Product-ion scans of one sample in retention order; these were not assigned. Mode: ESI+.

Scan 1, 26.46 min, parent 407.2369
ProductMz  I
360.147  100
361.241  29
362.244  4

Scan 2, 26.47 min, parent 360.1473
ProductMz  I
213.010  2
228.168  3
305.100  4
319.053  3
341.182  2
342.871  13
360.144  100

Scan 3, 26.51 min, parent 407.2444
ProductMz  I
360.178  100
361.196  26
362.128  3
389.025  2

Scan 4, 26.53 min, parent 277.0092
ProductMz  I
83.001  4
108.944  5
199.006  15
215.079  2
216.990  100
235.176  4
259.035  28
260.022  4

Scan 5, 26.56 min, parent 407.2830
ProductMz  I
360.131  100
361.127  25
362.202  4
388.958  2

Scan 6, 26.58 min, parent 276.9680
ProductMz  I
199.039  17
214.941  4
217.053  100
256.958  4
274.734  14

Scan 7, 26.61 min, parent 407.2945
ProductMz  I
360.218  100
361.142  23
362.166  3
388.972  2

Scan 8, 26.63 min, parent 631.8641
ProductMz  I
216.987  5
248.983  55
277.114  16
378.282  8
406.167  100
613.039  2
615.090  2

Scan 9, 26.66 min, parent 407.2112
ProductMz  I
360.202  100
361.154  22
362.127  3
388.853  2

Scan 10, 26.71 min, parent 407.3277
ProductMz  I
360.094  100
361.207  24
362.205  4

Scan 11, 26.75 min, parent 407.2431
ProductMz  I
360.177  100
361.196  26
362.166  4
407.238  5

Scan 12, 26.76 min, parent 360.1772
ProductMz  I
121.290  2
315.066  5
317.538  2
342.831  12
360.175  100

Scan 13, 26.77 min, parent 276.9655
ProductMz  I
95.096  5
151.112  11
198.896  14
215.119  3
216.993  100
240.867  6
259.155  23

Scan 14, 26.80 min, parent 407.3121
ProductMz  I
360.192  100
361.159  24
362.204  4
388.907  2

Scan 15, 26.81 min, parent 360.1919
ProductMz  I
190.091  5
210.216  18
291.869  16
303.996  8
315.103  10
332.868  7
343.007  100
345.409  21

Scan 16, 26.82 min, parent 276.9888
ProductMz  I
198.982  8
216.998  100
244.973  5
257.214  5
259.103  22

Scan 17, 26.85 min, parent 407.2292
ProductMz  I
360.084  100
361.196  26
362.201  3

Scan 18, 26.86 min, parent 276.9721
ProductMz  I
109.083  5
193.246  3
198.962  6
214.837  6
216.972  100
219.089  3
230.813  5
257.002  8
259.116  11

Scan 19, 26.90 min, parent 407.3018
ProductMz  I
360.121  100
361.164  27
362.237  3
388.889  2

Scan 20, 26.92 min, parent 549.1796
ProductMz  I
415.325  2
474.473  7
475.086  59
475.993  16
530.166  5
530.922  29
531.917  9
540.885  100
541.774  9

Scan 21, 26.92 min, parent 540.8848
ProductMz  I
133.043  14
155.186  6
177.158  13
199.101  8
221.119  27
243.093  9
265.019  9
309.072  6
341.084  11
356.238  11
377.689  16
385.160  16
399.721  10
406.015  65
406.739  16
414.484  100
415.148  35
415.781  6
496.829  12
518.739  20
520.139  10
532.101  21

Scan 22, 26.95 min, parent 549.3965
ProductMz  I
414.847  4
475.025  51
476.024  15
530.274  4
530.960  20
531.919  7
540.935  100
542.298  2

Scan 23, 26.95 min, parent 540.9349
ProductMz  I
133.082  9
176.990  14
199.112  5
221.085  25
243.121  12
252.230  4
264.946  8
297.200  6
309.096  4
333.673  12
341.143  8
355.724  23
377.456  10
378.162  5
385.001  14
406.179  51
414.699  100
415.670  6
496.668  7
518.501  8
519.908  7
532.185  17

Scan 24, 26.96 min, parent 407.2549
ProductMz  I
360.139  100
361.177  28
362.226  4
388.911  2
407.260  4

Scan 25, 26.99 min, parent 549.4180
ProductMz  I
399.733  3
415.326  3
474.344  5
475.018  61
475.966  20
477.037  2
530.058  8
530.928  31
531.899  9
532.919  2
540.676  100
541.348  61
542.262  3

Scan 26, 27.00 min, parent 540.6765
ProductMz  I
133.057  10
176.999  10
199.073  8
221.125  22
243.147  8
264.952  10
308.996  3
333.682  12
341.113  9
353.028  5
355.730  24
377.703  17
385.091  14
399.475  9
406.199  56
407.314  3
414.699  100
415.655  5
496.805  10
518.503  10
519.842  6
532.223  15

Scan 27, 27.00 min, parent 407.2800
ProductMz  I
360.097  100
361.146  26
362.231  4
388.954  3

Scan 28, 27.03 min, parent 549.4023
ProductMz  I
414.770  6
474.415  8
475.036  60
475.963  19
477.056  2
529.679  3
530.804  32
531.913  10
540.573  100
541.190  44
541.815  19

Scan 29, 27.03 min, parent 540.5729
ProductMz  I
133.133  11
177.002  12
199.033  9
221.114  22
230.122  4
243.152  13
265.046  7
287.129  4
309.092  5
340.950  13
352.949  4
355.752  23
385.055  11
396.928  4
400.130  4
406.202  59
414.715  100
496.795  10
518.549  10
519.314  6
520.192  5
532.241  17

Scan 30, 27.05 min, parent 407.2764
ProductMz  I
360.167  100
361.170  24
362.191  4

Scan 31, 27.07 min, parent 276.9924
ProductMz  I
95.117  7
199.021  25
214.910  5
216.985  100
235.093  8
257.213  2
259.137  12
276.989  19

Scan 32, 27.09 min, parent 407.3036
ProductMz  I
360.146  100
361.182  27
362.209  4
389.051  2

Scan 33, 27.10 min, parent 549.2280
ProductMz  I
415.367  3
475.018  67
476.050  21
530.223  7
531.002  30
531.935  8
540.654  100
541.341  62
542.189  3

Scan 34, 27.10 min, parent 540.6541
ProductMz  I
133.115  11
177.059  11
221.070  17
243.017  6
265.054  9
273.707  11
308.952  6
341.167  12
353.124  5
356.216  6
377.748  17
384.999  11
399.697  13
405.992  36
406.691  18
414.686  100
415.676  6
496.974  10
503.114  5
518.883  14
520.135  6
532.094  17

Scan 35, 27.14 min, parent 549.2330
ProductMz  I
414.856  4
475.009  52
476.044  17
529.579  2
530.222  2
530.922  25
532.232  8
540.854  100
541.764  9

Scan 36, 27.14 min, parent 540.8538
ProductMz  I
133.095  28
177.053  23
199.047  16
220.982  46
243.019  20
264.959  18
274.130  14
309.039  16
341.062  28
353.049  14
356.288  24
377.660  32
385.069  24
397.087  9
405.920  100
406.775  60
415.285  57
496.589  13
497.359  12
518.979  45
520.168  19
532.237  35

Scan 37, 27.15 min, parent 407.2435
ProductMz  I
360.162  100
361.244  26
362.192  4

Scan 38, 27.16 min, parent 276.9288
ProductMz  I
198.992  12
205.252  2
215.198  3
217.069  100
259.117  15

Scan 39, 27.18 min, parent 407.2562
ProductMz  I
360.118  100
361.186  28
362.234  3

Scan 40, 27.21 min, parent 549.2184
ProductMz  I
414.815  6
474.985  100
476.045  29
530.073  9
530.975  42
531.914  12
532.904  3
540.630  91
541.342  72

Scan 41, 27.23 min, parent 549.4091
ProductMz  I
414.788  3
474.949  68
476.052  22
530.267  5
530.894  30
531.853  10
540.870  100
541.826  10

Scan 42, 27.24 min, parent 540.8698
ProductMz  I
133.116  16
177.037  8
199.201  8
221.104  23
242.876  8
265.015  10
287.171  5
309.102  5
333.651  12
341.103  14
355.718  24
377.706  12
385.078  15
399.429  9
406.117  47
406.771  19
414.731  100
496.902  11
518.586  8
519.302  8
520.065  9
532.339  19

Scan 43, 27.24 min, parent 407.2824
ProductMz  I
360.142  100
361.212  26
362.254  3
389.084  2

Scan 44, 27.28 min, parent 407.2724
ProductMz  I
360.094  100
361.153  26
362.299  5
388.891  3

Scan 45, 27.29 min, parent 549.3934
ProductMz  I
414.770  4
474.374  9
474.980  93
476.013  32
477.132  4
529.151  2
530.174  10
530.908  45
531.916  16
533.045  2
540.853  100
541.861  15
547.095  2

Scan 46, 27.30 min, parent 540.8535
ProductMz  I
133.080  9
177.150  7
199.084  12
220.930  19
243.006  5
265.211  9
273.752  8
295.678  5
333.398  7
341.093  10
353.193  4
356.256  7
385.050  11
406.200  52
407.101  4
414.673  100
415.736  7
496.740  7
503.225  4
518.973  10
520.015  5
532.293  14

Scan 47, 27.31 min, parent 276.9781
ProductMz  I
95.079  5
199.015  9
205.160  6
215.058  10
216.953  100
220.171  6
231.042  2
234.024  3
235.039  2
258.938  12

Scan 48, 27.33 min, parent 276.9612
ProductMz  I
108.930  2
199.147  18
209.118  3
216.910  100
219.160  3
230.950  8
234.154  4
235.056  6
257.878  4

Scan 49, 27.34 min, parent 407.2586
ProductMz  I
360.214  100
361.168  23
362.119  4
388.776  3

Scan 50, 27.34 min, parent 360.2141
ProductMz  I
198.070  7
233.096  17
274.827  15
300.942  17
304.340  23
315.053  70
318.913  55
341.746  9
342.728  100

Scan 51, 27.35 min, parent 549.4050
ProductMz  I
414.784  3
474.972  100
476.002  31
476.986  4
529.539  3
530.795  53
531.824  15
532.891  4
540.632  41
541.344  36

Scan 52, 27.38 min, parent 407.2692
ProductMz  I
360.179  100
361.116  26
362.177  4
388.945  2
405.259  3

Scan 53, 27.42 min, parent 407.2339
ProductMz  I
360.104  100
361.141  25
362.213  4

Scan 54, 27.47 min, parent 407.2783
ProductMz  I
360.125  100
361.169  29
362.257  4

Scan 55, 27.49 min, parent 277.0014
ProductMz  I
162.073  2
199.198  2
216.997  100
230.956  4
234.970  8
259.077  28
275.233  4

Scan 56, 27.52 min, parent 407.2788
ProductMz  I
360.162  100
361.128  27
362.166  4
388.931  3
405.253  2

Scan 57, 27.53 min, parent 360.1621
ProductMz  I
300.902  27
304.039  6
319.160  6
332.981  15
342.882  100
343.832  6

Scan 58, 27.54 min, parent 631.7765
ProductMz  I
217.027  5
248.976  57
277.045  15
378.116  9
406.137  100
613.096  2
614.264  2
629.761  2

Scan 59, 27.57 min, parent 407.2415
ProductMz  I
360.149  100
361.083  28
362.206  3

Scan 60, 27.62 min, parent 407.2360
ProductMz  I
360.232  100
361.187  23
362.164  3

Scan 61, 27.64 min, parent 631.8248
ProductMz  I
216.939  4
249.084  53
277.053  13
291.180  2
378.295  7
406.278  100
613.117  2
614.914  2

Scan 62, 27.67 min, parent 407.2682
ProductMz  I
360.179  100
361.131  27
362.106  4
388.897  2

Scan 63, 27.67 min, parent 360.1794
ProductMz  I
205.117  11
262.151  15
305.041  9
314.914  15
342.418  42
343.105  100

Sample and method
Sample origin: Natronocalculus amylovorans
Acquired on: LTQ XL
Study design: Intact polar lipids of halo(alkali)philic archaea from hypersaline lakes were profiled, one run per strain. The design is a survey of lipid composition across species, with no experimental treatment.
Setting: hypersaline lake isolate
Material: archaeal biomass lipid extract
Project: Lipidome of archaea From Hypersaline Lakes2
